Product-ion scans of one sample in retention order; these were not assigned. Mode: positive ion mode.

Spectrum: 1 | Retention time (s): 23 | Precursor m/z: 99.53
# Mass	Relative intensity %
76.999	6
78.000	1
78.999	7
79.019	23
79.055	8
80.946	21
81.071	59
81.946	6
82.074	1
83.086	8
86.004	11
87.005	7
88.005	100
90.948	2
95.009	1
97.010	34

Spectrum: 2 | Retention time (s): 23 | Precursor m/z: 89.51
# Mass	Relative intensity %
75.497	7
77.999	28
84.502	1
87.005	100
87.506	3

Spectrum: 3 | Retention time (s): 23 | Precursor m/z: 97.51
# Mass	Relative intensity %
77.002	24
79.055	6
79.950	20
86.008	100
88.953	6
90.948	50

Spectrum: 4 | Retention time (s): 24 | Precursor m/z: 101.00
# Mass	Relative intensity %
82.012	2
82.943	9
83.050	100
83.086	3
89.003	15
98.008	3
101.003	3

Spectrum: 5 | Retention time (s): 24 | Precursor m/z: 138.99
# Mass	Relative intensity %
79.950	24
83.050	2
93.070	3
95.086	1
97.960	11
114.971	3
115.970	100
116.973	4
121.029	7
121.101	2
138.986	68

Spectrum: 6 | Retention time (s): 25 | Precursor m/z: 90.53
# Mass	Relative intensity %
79.019	71
87.005	9
88.005	100
88.023	26
88.889	4

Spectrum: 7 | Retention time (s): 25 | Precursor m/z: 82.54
# Mass	Relative intensity %
80.035	100

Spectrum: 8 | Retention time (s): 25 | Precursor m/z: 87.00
# Mass	Relative intensity %
77.999	100
85.007	30

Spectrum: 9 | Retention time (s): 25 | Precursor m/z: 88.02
# Mass	Relative intensity %
76.999	24
79.018	37
85.008	13
86.004	69
86.007	100
88.022	43

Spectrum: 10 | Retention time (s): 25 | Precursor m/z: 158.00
# Mass	Relative intensity %
78.998	16
97.008	24
102.092	3
106.992	90
111.969	4
113.964	4
125.003	100
139.982	1
158.003	4

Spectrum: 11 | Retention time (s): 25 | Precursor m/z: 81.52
# Mass	Relative intensity %
79.019	59
79.055	100

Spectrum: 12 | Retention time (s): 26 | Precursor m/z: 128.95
# Mass	Relative intensity %
83.050	5
83.086	18
84.045	1
87.081	2
87.945	7
88.969	16
91.055	1
93.070	1
101.060	3
103.944	1
105.955	7
111.044	1
111.081	14
114.972	1
123.966	2
128.951	100

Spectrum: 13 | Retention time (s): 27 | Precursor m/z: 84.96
# Mass	Relative intensity %
84.912	1
84.960	100
85.029	25
85.051	4
85.065	18

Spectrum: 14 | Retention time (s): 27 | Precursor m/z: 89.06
# Mass	Relative intensity %
77.999	27
86.007	2
87.005	100

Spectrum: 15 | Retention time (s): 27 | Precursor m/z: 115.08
# Mass	Relative intensity %
78.951	4
79.055	6
79.904	2
90.948	10
91.949	5
97.029	4
97.065	100
97.102	4
106.108	3
110.998	3

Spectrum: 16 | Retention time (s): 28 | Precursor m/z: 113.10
# Mass	Relative intensity %
85.029	6
85.066	9
90.948	4
95.050	46
95.086	100
113.096	29

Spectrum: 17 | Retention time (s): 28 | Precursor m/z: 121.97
# Mass	Relative intensity %
80.946	79
98.956	21
116.967	100

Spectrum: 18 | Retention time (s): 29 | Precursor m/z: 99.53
# Mass	Relative intensity %
75.936	1
79.000	5
79.018	1
79.055	4
80.946	4
81.071	17
83.086	2
84.946	1
86.004	1
87.005	1
88.005	100
97.010	38

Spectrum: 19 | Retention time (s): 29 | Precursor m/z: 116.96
# Mass	Relative intensity %
75.936	100
80.946	38
84.960	27
89.060	11
93.946	52
98.956	5
99.045	4
104.976	3
110.950	3
111.957	3

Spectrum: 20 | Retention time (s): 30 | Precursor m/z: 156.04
# Mass	Relative intensity %
110.071	4
112.053	2
114.968	2
116.966	6
117.966	1
118.964	8
130.063	4
130.982	19
131.982	4
132.979	100
134.981	1
141.978	2
153.998	4
156.042	55

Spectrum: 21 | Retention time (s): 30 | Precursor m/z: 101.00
# Mass	Relative intensity %
75.936	2
76.944	3
77.997	2
82.012	25
83.050	100
83.086	3
87.002	3
89.002	78
90.001	11
98.008	39
99.006	3
101.004	34

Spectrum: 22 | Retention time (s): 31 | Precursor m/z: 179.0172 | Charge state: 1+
# Mass	Relative intensity %
79.022	2
89.941	1
90.949	1
101.004	100
120.053	1
134.956	19
137.923	1
150.951	22
152.967	6
155.975	5
168.962	3

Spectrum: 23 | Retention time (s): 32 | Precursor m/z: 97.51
# Mass	Relative intensity %
76.999	56
77.989	2
79.018	1
79.022	8
79.055	4
86.004	100
90.948	6
95.009	29

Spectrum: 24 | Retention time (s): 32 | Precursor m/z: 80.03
# Mass	Relative intensity %
76.999	100
77.989	29

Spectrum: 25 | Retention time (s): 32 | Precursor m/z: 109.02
# Mass	Relative intensity %
76.999	49
78.014	9
79.022	6
79.055	4
81.034	16
81.071	19
86.004	100
88.005	6
95.009	18
98.962	2

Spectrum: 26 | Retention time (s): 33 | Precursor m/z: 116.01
# Mass	Relative intensity %
75.027	70
76.999	29
79.022	5
86.004	100
88.076	9
92.949	69
93.037	70
95.010	11
98.069	6
107.001	21
108.996	5

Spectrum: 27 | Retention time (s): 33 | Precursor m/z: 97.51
# Mass	Relative intensity %
76.999	48
77.989	3
79.018	1
79.022	7
86.004	100
90.948	4
95.009	23

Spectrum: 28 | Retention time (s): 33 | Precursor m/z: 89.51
# Mass	Relative intensity %
78.000	26
87.005	100

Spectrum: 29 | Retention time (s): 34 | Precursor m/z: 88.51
# Mass	Relative intensity %
76.999	52
77.989	5
79.022	8
86.004	100

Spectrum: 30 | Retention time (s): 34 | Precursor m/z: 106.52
# Mass	Relative intensity %
76.999	39
79.022	7
79.055	90
86.004	100
88.005	15
88.076	2
91.055	12
95.010	25
95.050	3
97.009	3

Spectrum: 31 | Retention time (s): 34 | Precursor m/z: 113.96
# Mass	Relative intensity %
76.999	2
79.055	6
86.004	2
86.060	1
90.948	100
91.001	2
91.058	6
96.081	4
108.959	8

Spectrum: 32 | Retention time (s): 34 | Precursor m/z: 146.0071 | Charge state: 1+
# Mass	Relative intensity %
90.948	4
91.013	3
97.996	3
100.957	13
107.000	18
113.964	4
116.006	39
116.952	16
117.960	17
118.968	100
119.975	29
134.962	4

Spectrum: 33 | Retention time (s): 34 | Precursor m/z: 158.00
# Mass	Relative intensity %
78.998	11
79.022	8
80.021	1
80.025	8
84.960	2
97.008	28
102.092	1
106.992	85
111.969	5
113.964	4
115.970	1
116.006	4
125.003	100
144.001	2

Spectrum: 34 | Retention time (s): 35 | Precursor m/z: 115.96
# Mass	Relative intensity %
75.027	71
76.999	37
78.998	4
79.022	10
86.004	100
88.076	21
92.949	38
93.037	61
95.010	26
98.069	8
107.001	19
111.024	6
113.964	7

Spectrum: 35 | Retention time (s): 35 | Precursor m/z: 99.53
# Mass	Relative intensity %
75.946	1
76.999	48
77.988	2
78.995	2
79.000	2
79.018	2
79.022	7
79.055	9
81.071	44
82.074	1
83.086	7
86.004	100
88.005	79
90.948	1
91.949	1
95.009	24
97.010	21

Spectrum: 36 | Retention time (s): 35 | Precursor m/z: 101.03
# Mass	Relative intensity %
82.012	36
83.050	100
86.004	6
98.008	5

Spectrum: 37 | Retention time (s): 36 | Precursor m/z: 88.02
# Mass	Relative intensity %
76.999	50
77.989	5
79.022	6
85.008	3
86.004	100
88.022	3

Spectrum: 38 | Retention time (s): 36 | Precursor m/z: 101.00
# Mass	Relative intensity %
77.997	5
79.916	3
82.012	30
83.050	100
86.004	4
87.002	12
89.003	17
101.004	34

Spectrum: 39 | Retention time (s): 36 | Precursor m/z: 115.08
# Mass	Relative intensity %
75.921	3
79.055	14
83.050	6
97.065	100
97.102	3

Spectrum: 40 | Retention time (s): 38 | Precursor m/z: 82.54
# Mass	Relative intensity %
76.516	16
80.035	100

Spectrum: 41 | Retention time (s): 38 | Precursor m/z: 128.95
# Mass	Relative intensity %
80.946	2
81.070	1
83.050	2
83.086	11
87.945	1
88.969	12
90.948	1
93.070	2
101.060	1
103.943	1
106.979	1
111.044	1
111.081	7
113.964	1
114.972	3
116.966	4
118.963	4
128.951	100

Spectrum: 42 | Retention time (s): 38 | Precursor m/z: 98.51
# Mass	Relative intensity %
76.999	9
78.000	25
79.055	7
80.946	6
81.034	1
81.071	30
86.004	14
87.005	100
90.948	15
95.009	2
96.010	5

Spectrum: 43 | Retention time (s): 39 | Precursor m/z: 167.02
# Mass	Relative intensity %
84.960	14
88.953	1
102.971	2
107.086	1
114.971	1
115.970	4
125.991	2
128.987	2
129.986	28
141.986	1
143.002	4
144.001	100
149.023	5
167.018	2

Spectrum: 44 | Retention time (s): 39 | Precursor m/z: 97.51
# Mass	Relative intensity %
76.999	52
79.022	5
79.055	6
86.004	100
90.948	23
95.009	29

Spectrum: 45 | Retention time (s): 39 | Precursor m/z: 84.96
# Mass	Relative intensity %
83.935	1
84.960	100
85.029	16
85.052	1
85.065	10

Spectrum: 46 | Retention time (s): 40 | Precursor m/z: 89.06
# Mass	Relative intensity %
76.999	23
78.000	27
79.022	2
86.004	44
87.005	100
89.060	10

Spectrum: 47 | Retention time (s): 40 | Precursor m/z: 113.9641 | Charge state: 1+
# Mass	Relative intensity %
79.055	3
80.026	2
81.945	2
86.061	3
90.948	100
91.058	12
96.081	4
108.959	7
113.964	37

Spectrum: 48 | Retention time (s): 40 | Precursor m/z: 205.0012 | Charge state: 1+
# Mass	Relative intensity %
84.961	3
96.950	4
115.124	3
116.966	17
130.982	44
135.172	3
144.997	56
149.023	7
149.133	5
162.953	3
174.954	29
176.969	14
178.949	12
181.216	3
190.985	100
192.964	93
205.001	17

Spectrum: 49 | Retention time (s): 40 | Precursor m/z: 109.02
# Mass	Relative intensity %
76.999	49
79.055	24
81.034	42
81.071	86
82.074	9
86.004	100
88.005	5
94.042	11
95.009	23
96.893	5

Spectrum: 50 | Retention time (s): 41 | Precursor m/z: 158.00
# Mass	Relative intensity %
78.998	14
79.022	4
80.026	1
97.008	30
102.092	4
106.992	93
111.969	7
113.964	5
125.003	100
129.986	5
130.982	2
132.979	2
134.975	7
144.001	1
158.003	6

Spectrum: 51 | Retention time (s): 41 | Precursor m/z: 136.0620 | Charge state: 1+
# Mass	Relative intensity %
80.946	3
84.960	7
91.055	1
108.089	3
113.019	2
116.966	23
122.020	6
130.982	44
136.062	100

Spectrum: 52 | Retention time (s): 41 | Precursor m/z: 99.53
# Mass	Relative intensity %
76.999	24
79.000	4
79.019	4
79.055	15
80.946	3
81.071	56
83.086	8
86.004	55
87.005	3
88.005	100
95.009	16
97.010	28

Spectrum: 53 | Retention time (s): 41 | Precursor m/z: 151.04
# Mass	Relative intensity %
81.071	4
82.014	17
86.993	16
91.055	3
93.070	12
95.086	7
100.025	33
105.004	12
105.070	9
107.086	53
109.065	11
109.102	15
110.009	31
118.035	9
123.965	4
128.019	100
133.102	7
146.030	7

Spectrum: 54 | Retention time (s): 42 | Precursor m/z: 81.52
# Mass	Relative intensity %
79.018	65
79.055	100

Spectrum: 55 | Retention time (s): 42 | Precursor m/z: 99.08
# Mass	Relative intensity %
76.018	2
77.938	1
78.000	16
78.999	3
79.018	8
79.055	18
80.946	14
81.071	100
82.066	2
87.005	78
88.005	63
90.948	9
96.010	2
97.010	22
99.081	35

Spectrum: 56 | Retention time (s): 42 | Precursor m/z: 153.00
# Mass	Relative intensity %
78.950	7
82.934	12
83.050	6
93.070	6
95.050	6
97.065	8
107.086	6
109.102	8
114.971	15
115.970	13
121.029	9
128.987	10
129.986	100
130.017	6
135.117	7
141.971	10
147.957	7
153.002	15

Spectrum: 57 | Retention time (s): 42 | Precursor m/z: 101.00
# Mass	Relative intensity %
82.012	19
83.050	100
83.086	4
89.003	13
101.004	13

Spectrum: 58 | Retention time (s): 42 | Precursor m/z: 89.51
# Mass	Relative intensity %
75.497	7
77.999	27
84.502	1
87.005	100
87.506	3

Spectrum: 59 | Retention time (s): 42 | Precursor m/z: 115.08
# Mass	Relative intensity %
79.055	6
88.969	3
90.948	6
91.949	12
97.029	5
97.065	100
97.102	4

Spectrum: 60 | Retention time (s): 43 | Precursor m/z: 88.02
# Mass	Relative intensity %
76.998	40
79.022	6
85.008	5
86.003	100
88.022	9

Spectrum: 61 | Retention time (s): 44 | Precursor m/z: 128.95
# Mass	Relative intensity %
83.050	3
83.086	22
84.045	1
87.081	1
87.945	2
88.969	16
93.070	2
97.065	1
101.060	2
105.935	1
105.956	1
106.980	1
111.044	3
111.081	12
114.972	2
122.076	1
123.966	2
128.951	100

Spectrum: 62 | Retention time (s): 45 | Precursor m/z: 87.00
# Mass	Relative intensity %
77.999	100

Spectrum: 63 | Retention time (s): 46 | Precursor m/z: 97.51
# Mass	Relative intensity %
76.999	26
77.002	19
79.055	26
79.950	6
86.007	100
88.953	9
90.948	48
95.009	6

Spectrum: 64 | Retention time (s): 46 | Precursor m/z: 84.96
# Mass	Relative intensity %
84.960	100
85.029	23
85.052	2
85.065	15

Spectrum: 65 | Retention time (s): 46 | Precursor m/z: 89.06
# Mass	Relative intensity %
77.999	26
86.004	3
87.005	100

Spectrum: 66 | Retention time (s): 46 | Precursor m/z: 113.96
# Mass	Relative intensity %
79.055	4
86.061	2
90.948	100
91.058	6
96.081	3
108.959	7

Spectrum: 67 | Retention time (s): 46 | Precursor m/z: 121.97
# Mass	Relative intensity %
80.946	77
98.956	19
116.967	100

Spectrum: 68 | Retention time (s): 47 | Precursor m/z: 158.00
# Mass	Relative intensity %
78.998	14
97.008	22
102.092	2
106.992	90
111.969	2
113.964	1
125.003	100
127.007	1
129.987	1
134.974	1
158.003	4

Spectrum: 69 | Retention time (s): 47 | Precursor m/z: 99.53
# Mass	Relative intensity %
76.999	13
79.000	4
79.018	23
79.055	11
80.946	13
81.071	63
81.946	2
82.074	2
83.086	9
86.004	21
87.005	13
88.005	100
95.009	2
97.010	34

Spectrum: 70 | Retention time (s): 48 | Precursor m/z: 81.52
# Mass	Relative intensity %
79.019	66
79.055	100

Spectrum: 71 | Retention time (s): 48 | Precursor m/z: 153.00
# Mass	Relative intensity %
82.934	12
83.050	6
93.071	4
95.050	5
95.086	4
97.066	9
107.086	8
109.102	10
115.970	12
118.955	5
121.029	7
128.987	6
129.986	100
130.017	5
135.117	9
141.970	9
147.957	6
153.002	17

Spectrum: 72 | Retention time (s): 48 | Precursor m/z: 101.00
# Mass	Relative intensity %
82.012	8
82.943	3
83.050	100
83.086	2
86.004	1
87.002	2
89.003	19
90.001	3
98.008	11
101.004	3

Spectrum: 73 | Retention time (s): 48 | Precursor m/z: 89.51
# Mass	Relative intensity %
75.497	7
77.999	25
84.502	1
87.005	100
87.506	3

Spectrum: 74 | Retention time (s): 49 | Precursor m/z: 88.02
# Mass	Relative intensity %
76.999	66
79.019	71
85.008	27
86.004	100
86.007	95
88.022	28

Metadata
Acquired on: Q Exactive
Run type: standard
Method: Q Exactive
Material: mixture of 137 standard compounds
Dose: 100 pM
Title: 137 Standarts QE No Background
